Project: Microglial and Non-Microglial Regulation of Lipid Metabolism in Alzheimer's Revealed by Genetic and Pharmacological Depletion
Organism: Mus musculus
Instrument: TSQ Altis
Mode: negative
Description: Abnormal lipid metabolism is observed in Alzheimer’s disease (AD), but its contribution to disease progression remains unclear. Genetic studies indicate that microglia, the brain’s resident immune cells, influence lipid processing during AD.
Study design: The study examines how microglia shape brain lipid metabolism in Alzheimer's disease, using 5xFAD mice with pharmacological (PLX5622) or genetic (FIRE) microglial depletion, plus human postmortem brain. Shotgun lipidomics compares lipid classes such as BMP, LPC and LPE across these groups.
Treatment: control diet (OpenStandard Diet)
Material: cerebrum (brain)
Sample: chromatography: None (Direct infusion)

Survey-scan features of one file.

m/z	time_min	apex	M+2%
950.7	0.31	3.3e4	-
621.5	0.31	3.1e4	-
952.9	0.31	3.1e4	-
917.0	0.31	2.1e4	-
727.0	0.32	4.8e4	-
864.0	0.32	4.8e4	-
932.5	0.32	4.8e4	-
712.7	0.32	3.7e4	-
935.6	0.32	3.5e4	-
622.2	0.32	3.1e4	-
975.4	0.32	3.0e4	-
949.2	0.32	1.6e4	-
692.8	0.33	9.0e4	-
710.2	0.33	8.0e4	-
790.0	0.33	7.4e4	-
668.8	0.33	5.8e4	-
673.5	0.33	5.3e4	-
897.6	0.33	4.7e4	-
748.0	0.33	4.2e4	-
829.1	0.33	3.9e4	-
947.6	0.33	3.3e4	-
996.4	0.33	3.3e4	-
899.4	0.33	3.3e4	-
946.6	0.33	2.9e4	-
766.1	0.35	8.7e4	-
722.2	0.35	6.3e4	-
755.6	0.35	6.1e4	-
850.0	0.35	5.9e4	-
734.8	0.35	5.8e4	-
626.7	0.35	5.7e4	-
672.4	0.35	5.4e4	-
929.9	0.35	4.5e4	-
733.2	0.35	3.8e4	-
992.4	0.35	3.6e4	-
875.9	0.35	3.4e4	-
928.9	0.35	3.2e4	-
828.4	0.36	7.6e4	-
652.3	0.36	6.6e4	-
711.5	0.36	5.9e4	-
681.7	0.36	5.9e4	-
655.6	0.36	5.8e4	-
827.5	0.36	4.7e4	-
940.2	0.36	3.7e4	-
692.2	0.36	3.5e4	-
917.9	0.37	7.3e4	-
797.0	0.37	7.2e4	-
688.0	0.37	6.9e4	-
818.0	0.37	6.6e4	-
624.9	0.37	6.2e4	-
713.1	0.37	5.8e4	-
760.5	0.37	5.6e4	-
674.9	0.37	5.2e4	-
905.6	0.37	5.0e4	-
615.4	0.37	4.9e4	-
650.1	0.37	4.4e4	-
815.4	0.37	4.3e4	-
982.3	0.37	4.1e4	-
931.8	0.37	4.0e4	-
705.0	0.37	3.9e4	-
956.3	0.37	3.9e4	-
831.5	0.37	3.6e4	-
958.5	0.37	3.6e4	-
762.8	0.39	7.2e4	-
785.6	0.39	6.8e4	-
634.6	0.39	6.7e4	-
698.4	0.39	6.3e4	-
758.0	0.39	6.2e4	-
603.9	0.39	6.2e4	-
855.5	0.39	6.1e4	-
732.8	0.39	5.5e4	-
915.9	0.39	5.3e4	-
932.7	0.39	5.2e4	-
666.2	0.39	5.0e4	-
621.8	0.39	5.0e4	-
921.2	0.39	4.9e4	-
949.6	0.39	4.4e4	-
959.6	0.39	4.3e4	-
988.0	0.39	4.2e4	-
968.1	0.39	4.1e4	-
612.4	0.39	3.7e4	-
628.4	0.39	3.3e4	-
702.8	0.40	7.5e4	-
685.0	0.40	7.4e4	-
661.8	0.40	7.3e4	-
610.9	0.40	7.2e4	-
862.0	0.40	6.5e4	-
713.9	0.40	5.8e4	-
670.7	0.40	5.7e4	-
879.7	0.40	5.7e4	-
806.3	0.40	5.6e4	-
942.6	0.40	5.5e4	-
644.3	0.40	5.5e4	-
800.1	0.40	5.2e4	-
656.2	0.40	5.1e4	-
913.6	0.40	4.8e4	-
912.0	0.40	4.7e4	-
657.8	0.40	4.6e4	-
613.5	0.40	4.2e4	-
938.3	0.40	4.2e4	-
853.0	0.40	4.0e4	-
994.5	0.40	4.0e4	-
963.2	0.40	3.7e4	-
662.3	0.40	3.1e4	-
973.1	0.40	3.1e4	-
714.8	0.41	7.6e4	-
730.6	0.41	7.3e4	-
650.7	0.41	7.1e4	-
813.6	0.41	6.8e4	-
703.7	0.41	6.8e4	-
648.4	0.41	6.8e4	-
877.1	0.41	6.7e4	-
763.8	0.41	6.3e4	-
608.7	0.41	6.2e4	-
609.8	0.41	5.9e4	-
631.3	0.41	5.9e4	-
804.0	0.41	5.9e4	-
700.0	0.41	5.5e4	-
851.5	0.41	5.4e4	-
918.4	0.41	5.3e4	-
659.9	0.41	5.2e4	-
666.9	0.41	5.2e4	-
828.0	0.41	5.1e4	-
984.2	0.41	4.7e4	-
870.7	0.41	4.7e4	-
866.2	0.41	3.9e4	-
705.4	0.41	3.9e4	-
998.7	0.41	3.8e4	-
948.6	0.41	3.7e4	-
932.2	0.41	3.6e4	-
873.0	0.41	3.1e4	-
701.0	0.43	8.3e4	-
698.7	0.43	7.2e4	-
875.5	0.43	7.0e4	-
672.9	0.43	7.0e4	-
899.7	0.43	6.9e4	-
643.5	0.43	6.6e4	-
798.5	0.43	6.5e4	-
741.4	0.43	6.4e4	-
630.5	0.43	6.2e4	-
898.4	0.43	6.1e4	-
977.4	0.43	6.1e4	-
604.8	0.43	6.1e4	-
706.5	0.43	6.1e4	-
874.9	0.43	6.0e4	-
614.3	0.43	6.0e4	-
663.3	0.43	5.8e4	-
923.0	0.43	5.7e4	-
629.7	0.43	5.5e4	-
733.7	0.43	5.4e4	-
930.8	0.43	5.2e4	-
959.0	0.43	5.0e4	-
907.5	0.43	4.6e4	-
922.5	0.43	4.3e4	-
978.3	0.43	4.3e4	-
983.0	0.43	3.5e4	-
935.8	0.43	3.4e4	-
991.5	0.43	3.1e4	-
731.4	0.44	8.0e4	-
694.0	0.44	8.0e4	-
720.8	0.44	7.9e4	-
682.6	0.44	7.7e4	-
676.3	0.44	7.7e4	-
659.5	0.44	7.4e4	-
767.2	0.44	7.4e4	-
646.1	0.44	7.1e4	-
815.9	0.44	6.7e4	-
797.8	0.44	6.4e4	-
665.9	0.44	6.4e4	-
782.2	0.44	6.3e4	-
691.8	0.44	6.0e4	-
696.3	0.44	5.4e4	-
707.7	0.44	5.3e4	-
871.6	0.44	5.3e4	-
901.7	0.44	5.3e4	-
628.1	0.44	5.2e4	-
697.1	0.44	5.1e4	-
740.8	0.44	5.1e4	-
951.1	0.44	5.0e4	-
604.5	0.44	5.0e4	-
904.7	0.44	4.9e4	-
830.0	0.44	4.9e4	-
801.8	0.44	4.7e4	-
922.0	0.44	4.6e4	-
939.5	0.44	4.5e4	-
912.6	0.44	4.4e4	-
624.2	0.44	4.3e4	-
999.4	0.44	4.3e4	-
874.1	0.44	4.1e4	-
984.7	0.44	4.0e4	-
952.5	0.44	2.6e4	-
606.7	0.45	1.2e5	-
721.3	0.45	1.0e5	-
651.1	0.45	7.3e4	-
862.8	0.45	6.8e4	-
712.6	0.45	6.7e4	-
605.7	0.45	6.6e4	-
715.7	0.45	6.4e4	-
826.8	0.45	6.4e4	-
662.8	0.45	6.3e4	-
856.5	0.45	6.3e4	-
937.5	0.45	6.2e4	-
617.7	0.45	6.0e4	-
853.7	0.45	5.9e4	-
933.6	0.45	5.7e4	-
718.3	0.45	5.6e4	-
689.6	0.45	5.3e4	-
845.2	0.45	5.2e4	-
944.5	0.45	4.7e4	-
969.9	0.45	4.6e4	-
976.6	0.45	4.4e4	-
996.8	0.45	4.3e4	-
946.1	0.45	4.1e4	-
896.5	0.45	4.1e4	-
953.9	0.45	4.0e4	-
943.2	0.45	3.8e4	-
981.0	0.45	3.6e4	-
919.1	0.45	3.6e4	-
778.3	0.47	1.4e5	-
738.3	0.47	1.2e5	-
600.5	0.47	1.2e5	-
773.7	0.47	7.6e4	-
823.3	0.47	6.9e4	-
719.8	0.47	6.7e4	-
705.9	0.47	6.5e4	-
699.5	0.47	5.7e4	-
843.5	0.47	5.6e4	-
697.7	0.47	5.6e4	-
781.7	0.47	5.4e4	-
902.4	0.47	4.9e4	-
982.6	0.47	4.7e4	-
926.5	0.47	4.6e4	-
903.3	0.47	4.6e4	-
831.8	0.47	4.3e4	-
910.2	0.47	4.1e4	-
914.2	0.47	3.9e4	-
971.6	0.47	3.7e4	-
993.6	0.47	3.2e4	-
753.5	0.48	9.3e4	-
817.6	0.48	7.7e4	-
701.5	0.48	7.6e4	-
893.9	0.48	7.5e4	-
755.1	0.48	6.4e4	-
621.9	0.48	6.1e4	-
881.4	0.48	5.9e4	-
811.9	0.48	5.6e4	-
799.4	0.48	4.8e4	-
908.3	0.48	4.6e4	-
877.6	0.48	4.5e4	-
903.7	0.48	4.0e4	-
958.0	0.48	3.8e4	-
706.8	0.49	7.0e4	-
884.6	0.49	6.8e4	-
619.6	0.49	6.3e4	-
737.7	0.49	5.6e4	-
908.8	0.49	4.6e4	-
969.0	0.49	4.5e4	-
927.0	0.49	4.4e4	-
947.2	0.49	4.1e4	-
936.1	0.49	3.5e4	-
773.4	0.51	1.2e5	-
668.9	0.51	8.6e4	-
636.3	0.51	8.4e4	-
711.2	0.51	8.1e4	-
631.9	0.51	6.6e4	-
696.6	0.51	6.6e4	-
927.6	0.51	6.4e4	-
660.5	0.51	5.8e4	-
826.4	0.51	5.7e4	-
639.6	0.51	5.6e4	-
868.0	0.51	5.5e4	-
782.6	0.51	5.2e4	-
655.2	0.51	5.1e4	-
802.2	0.51	4.8e4	-
983.7	0.51	4.5e4	-
675.0	0.51	4.4e4	-
704.2	0.51	4.4e4	-
943.7	0.51	3.7e4	-
873.4	0.51	3.5e4	-
974.6	0.51	3.3e4	-
951.9	0.51	3.3e4	-
623.0	0.52	7.8e4	-
756.6	0.52	7.8e4	-
950.3	0.52	5.8e4	-
759.4	0.52	5.8e4	-
714.6	0.52	5.7e4	-
646.9	0.52	5.4e4	-
815.1	0.52	5.0e4	-
987.4	0.52	4.9e4	-
829.6	0.52	4.2e4	-
611.6	0.52	4.2e4	-
871.9	0.52	3.2e4	-
887.6	0.53	9.3e4	-
786.5	0.53	8.7e4	-
608.2	0.53	8.5e4	-
906.7	0.53	7.8e4	-
813.0	0.53	6.8e4	-
625.9	0.53	5.7e4	-
661.3	0.53	5.3e4	-
864.1	0.53	5.1e4	-
949.0	0.53	3.8e4	-
939.1	0.53	2.9e4	-
989.5	0.53	2.9e4	-
763.6	0.55	1.2e5	-
677.0	0.55	6.7e4	-
760.6	0.55	6.0e4	-
872.6	0.55	5.8e4	-
681.3	0.55	5.6e4	-
952.8	0.55	5.6e4	-
637.3	0.55	5.2e4	-
754.5	0.56	1.2e5	-
862.5	0.56	1.2e5	-
700.1	0.56	1.1e5	-
725.2	0.56	8.5e4	-
602.4	0.56	7.8e4	-
606.0	0.56	7.8e4	-
620.9	0.56	7.3e4	-
651.8	0.56	6.8e4	-
669.9	0.56	6.7e4	-
868.6	0.56	6.7e4	-
703.4	0.56	6.0e4	-
674.4	0.56	5.8e4	-
647.9	0.56	5.8e4	-
649.2	0.56	5.8e4	-
689.3	0.56	5.8e4	-
985.4	0.56	5.0e4	-
653.3	0.56	5.0e4	-
899.0	0.56	4.9e4	-
962.5	0.56	4.5e4	-
992.0	0.56	4.5e4	-
972.4	0.56	4.2e4	-
901.0	0.56	4.2e4	-
998.3	0.56	4.1e4	-
950.7	0.56	4.0e4	-
964.4	0.56	2.4e4	-
711.5	0.57	7.6e4	-
717.2	0.57	6.8e4	-
736.3	0.57	6.8e4	-
680.8	0.57	6.8e4	-
737.3	0.57	6.3e4	-
642.6	0.57	5.7e4	-
646.5	0.57	5.6e4	-
682.2	0.57	5.0e4	-
960.0	0.57	4.9e4	-
915.4	0.57	4.3e4	-
896.2	0.57	4.2e4	-
927.4	0.57	3.4e4	-
839.5	0.59	8.6e4	-
847.5	0.59	7.3e4	-
755.0	0.59	7.1e4	-
672.6	0.59	6.7e4	-
627.7	0.59	6.3e4	-
611.9	0.59	6.1e4	-
699.0	0.59	5.7e4	-
954.9	0.59	5.6e4	-
959.5	0.59	5.4e4	-
695.3	0.59	5.1e4	-
640.5	0.59	4.5e4	-
935.7	0.59	3.5e4	-
770.5	0.60	9.0e4	-
717.7	0.60	7.9e4	-
760.1	0.60	7.4e4	-
623.4	0.60	6.7e4	-
612.7	0.60	6.1e4	-
639.2	0.60	6.0e4	-
856.1	0.60	5.2e4	-
951.5	0.60	4.7e4	-
917.4	0.60	4.2e4	-
954.1	0.60	4.1e4	-
933.9	0.60	3.5e4	-
718.1	0.61	6.8e4	-
645.6	0.61	6.4e4	-
671.1	0.61	6.2e4	-
825.6	0.61	6.1e4	-
735.8	0.61	5.6e4	-
914.1	0.61	4.5e4	-
957.4	0.61	4.0e4	-
971.1	0.61	3.0e4	-
784.5	0.63	8.0e4	-
860.8	0.63	6.7e4	-
801.0	0.63	6.4e4	-
944.9	0.63	6.3e4	-
740.3	0.63	6.2e4	-
644.3	0.63	6.0e4	-
666.3	0.63	6.0e4	-
801.9	0.63	5.9e4	-
625.1	0.63	5.7e4	-
713.9	0.63	5.5e4	-
867.5	0.63	5.1e4	-
620.4	0.63	4.1e4	-
946.6	0.63	3.3e4	-
922.8	0.63	2.8e4	-
960.5	0.63	2.6e4	-
675.8	0.64	9.0e4	-
718.6	0.64	7.2e4	-
632.6	0.64	7.2e4	-
666.7	0.64	6.5e4	-
696.8	0.64	4.9e4	-
903.0	0.64	4.9e4	-
867.0	0.64	4.7e4	-
977.1	0.64	3.1e4	-
